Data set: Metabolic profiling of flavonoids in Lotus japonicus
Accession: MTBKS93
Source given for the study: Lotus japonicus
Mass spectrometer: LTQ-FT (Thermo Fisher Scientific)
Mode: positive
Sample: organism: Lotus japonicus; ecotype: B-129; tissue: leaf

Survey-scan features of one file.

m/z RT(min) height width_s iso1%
249.2059 45.43 2.0e4 10 -
1140.5961 45.43 1.5e4 6 -
1466.2366 45.43 8.4e3 11 -
308.0005 45.48 2.5e4 69 -
819.3320 45.48 9.9e3 7 -
904.8518 45.48 9.7e3 15 -
408.2171 45.48 8.8e3 11 -
471.2200 45.50 7.8e3 21 -
304.6402 45.52 1.0e4 8 -
271.1878 45.53 2.6e4 4 -
1061.9696 45.53 7.6e3 10 -
1100.1103 45.55 8.1e3 6 -
1207.5732 45.57 1.1e4 10 96
379.0384 45.58 8.3e3 89 -
249.2059 45.60 1.8e4 14 -
791.3672 45.60 8.6e3 10 47
897.2808 45.62 1.3e4 11 64
1075.3432 45.62 1.2e4 11 -
1133.3465 45.62 1.1e4 9 54
1128.3911 45.64 2.2e4 11 53
309.9976 45.64 2.1e4 10 19
786.4116 45.64 1.9e4 7 27
957.5045 45.64 1.2e4 18 -
1439.4271 45.64 7.7e3 6 -
1028.1513 45.67 1.4e4 8 -
871.0026 45.67 1.4e4 5 -
1283.2589 45.67 1.0e4 11 56
1088.8344 45.67 9.7e3 30 -
871.1361 45.68 1.3e4 6 -
888.3833 45.68 8.5e3 9 -
1088.5837 45.70 1.8e4 4 -
933.1447 45.70 1.0e4 19 -
311.9946 45.70 9.5e3 32 -
1028.3337 45.72 7.8e3 9 -
816.6278 45.72 7.6e3 22 -
461.2016 45.74 1.5e4 9 -
479.2124 45.74 1.4e4 9 -
685.4004 45.74 1.4e4 10 -
399.1989 45.74 9.8e3 9 -
1005.0019 45.74 8.8e3 13 -
496.2388 45.75 2.7e4 9 19
501.1942 45.75 2.0e4 10 25
871.0703 45.75 1.4e4 4 -
671.4339 45.75 1.3e4 9 41
933.4312 45.75 8.1e3 15 -
1306.1992 45.77 8.2e3 13 -
235.1803 45.78 2.9e4 9 19
933.2158 45.78 2.6e4 5 -
1273.5811 45.78 1.4e4 9 73
1088.5011 45.78 1.1e4 11 -
1119.5577 45.78 1.1e4 17 48
377.0414 45.78 9.0e3 162 -
958.5088 45.78 8.2e3 8 -
249.2058 45.80 1.7e4 4 -
1004.7701 45.80 8.8e3 21 -
1305.9004 45.80 8.3e3 7 -
1305.9986 45.80 7.6e3 7 -
816.8154 45.82 1.3e4 4 -
871.3360 45.82 9.7e3 9 -
871.2025 45.84 1.5e4 9 -
726.2964 45.84 1.2e4 8 39
870.9346 45.84 8.4e3 5 181
1283.1299 45.84 8.3e3 18 -
1187.5454 45.84 7.7e3 10 -
309.9976 45.85 2.3e4 21 -
933.4299 45.85 1.2e4 18 -
1187.4552 45.85 8.8e3 13 -
1005.3094 45.85 8.8e3 8 -
933.5028 45.87 9.1e3 11 -
1088.6677 45.88 8.9e3 18 -
1451.2221 45.88 7.7e3 11 -
933.3595 45.90 1.7e4 16 -
1004.9243 45.90 1.3e4 9 -
816.5655 45.90 9.9e3 11 -
405.2079 45.90 9.6e3 25 -
753.3899 45.92 1.6e4 11 44
816.7532 45.92 7.9e3 9 -
771.4006 45.94 2.2e4 12 42
1005.0784 45.94 1.2e4 29 -
793.3822 45.94 1.0e4 12 46
1005.1559 45.94 8.0e3 6 -
1005.2328 45.95 9.6e3 11 -
1004.8471 45.95 9.0e3 10 -
933.0010 45.97 9.1e3 7 -
1233.0458 45.97 8.8e3 8 -
399.1988 46.00 1.4e4 9 20
394.2436 46.02 1.4e4 8 -
933.0723 46.02 9.6e3 12 -
1305.8991 46.02 9.2e3 8 -
309.9974 46.04 2.0e4 4 17
1187.7277 46.04 8.1e3 4 -
1088.5852 46.07 1.4e4 4 -
830.2862 46.09 7.6e3 8 -
405.2077 46.12 9.1e3 10 34
405.4588 46.14 7.5e3 16 -
1088.4163 46.16 7.8e3 10 -
897.2804 46.17 2.3e4 9 46
933.2868 46.17 1.2e4 5 -
932.3175 46.19 1.5e4 9 45
816.7524 46.19 9.7e3 9 -
937.2733 46.19 7.8e3 11 54
845.2860 46.20 8.9e3 10 45
816.8783 46.20 8.6e3 8 -
1261.5832 46.24 1.1e4 14 61
1088.7512 46.26 1.3e4 5 -
596.2545 46.27 1.1e4 14 38
791.3667 46.27 7.7e3 14 34
786.4113 46.29 1.1e4 10 34
631.2954 46.29 9.3e3 8 54
309.9975 46.31 2.2e4 23 15
405.4586 46.46 8.4e3 10 -
309.9975 46.47 2.1e4 10 -
249.2058 46.49 2.0e4 44 -
561.8308 46.49 8.3e3 294 -
308.0004 46.57 2.3e4 10 -
1478.4560 46.57 1.2e4 13 -
479.1886 46.57 1.0e4 12 -
1231.8800 46.57 8.8e3 17 101
975.5153 46.59 1.2e4 6 34
1478.8569 46.59 8.0e3 11 -
940.4374 46.59 7.8e3 19 49
474.2333 46.59 7.6e3 10 -
771.4006 46.61 1.8e4 12 42
304.6419 46.61 8.2e3 17 -
1123.6323 46.63 2.8e4 633 -
249.2059 46.64 1.8e4 10 -
1478.0558 46.64 1.3e4 13 -
1056.1850 46.64 1.1e4 7 -
753.3903 46.64 8.6e3 13 41
793.3828 46.64 8.0e3 11 39
1232.2144 46.64 7.7e3 12 -
786.4115 46.66 2.1e4 11 39
1478.2556 46.66 1.4e4 11 -
924.4146 46.66 1.1e4 9 -
1477.8539 46.66 8.3e3 11 -
1231.7123 46.66 8.2e3 11 171
751.3745 46.67 1.9e4 8 35
791.3669 46.67 1.7e4 10 46
683.3848 46.67 1.4e4 9 39
673.2842 46.67 1.4e4 7 28
304.6406 46.67 1.1e4 124 32
705.3667 46.67 7.9e3 8 -
1128.3903 46.69 2.3e4 10 59
1133.3461 46.69 1.5e4 8 74
1105.5782 46.71 2.2e4 10 58
309.9976 46.71 2.1e4 10 -
888.3830 46.71 1.4e4 11 38
471.2199 46.75 2.6e4 11 28
466.2646 46.75 1.4e4 10 -
308.0005 46.79 2.3e4 20 17
1249.6193 46.83 1.0e4 12 69
311.9945 46.85 7.5e3 6 -
405.2078 46.86 9.8e3 81 35
848.3905 46.88 1.4e4 11 43
309.9975 46.91 2.1e4 18 -
870.4322 46.93 2.4e4 8 48
379.0384 46.93 8.6e3 21 -
376.0332 46.93 7.6e3 11 -
596.2546 46.96 1.0e4 10 46
667.7174 46.96 1.0e4 8 125
1133.3457 46.98 2.0e4 12 73
960.4190 46.98 9.4e3 11 40
249.2058 47.01 2.0e4 15 -
726.2964 47.05 9.5e3 10 49
884.4116 47.08 9.2e3 7 44
1119.5568 47.08 9.0e3 9 65
308.0005 47.13 2.3e4 18 -
679.2382 47.15 1.2e4 11 53
235.1803 47.17 2.7e4 12 -
249.2058 47.22 1.7e4 8 -
309.9975 47.29 2.2e4 16 -
541.2811 47.30 8.7e3 7 -
864.3849 47.32 1.5e4 11 53
249.2058 47.35 1.6e4 8 -
379.0383 47.42 7.6e3 27 -
311.9946 47.42 7.5e3 25 -
308.0004 47.44 2.1e4 10 14
1249.6191 47.44 8.4e3 13 73
405.4587 47.49 7.9e3 51 -
308.0004 47.50 2.0e4 12 -
309.9975 47.52 2.2e4 32 -
793.3820 47.52 1.2e4 12 37
971.3536 47.57 7.7e3 8 47
311.9946 47.59 7.8e3 15 -
982.5031 47.61 1.0e4 9 103
249.2058 47.62 1.9e4 14 -
1180.9364 47.71 9.0e3 11 -
304.6420 47.71 8.2e3 19 -
868.4172 47.72 7.6e3 10 37
769.3850 47.74 1.1e4 16 -
786.4112 47.74 1.0e4 15 34
249.2058 47.78 1.7e4 5 -
235.1803 47.83 2.9e4 24 -
308.0005 47.88 2.0e4 12 -
309.9975 47.95 2.0e4 13 -
584.2547 47.95 1.8e4 9 27
249.2058 47.95 1.6e4 21 -
674.3744 48.07 1.7e4 11 38
377.0413 48.07 7.9e3 59 -
308.0005 48.10 2.2e4 13 -
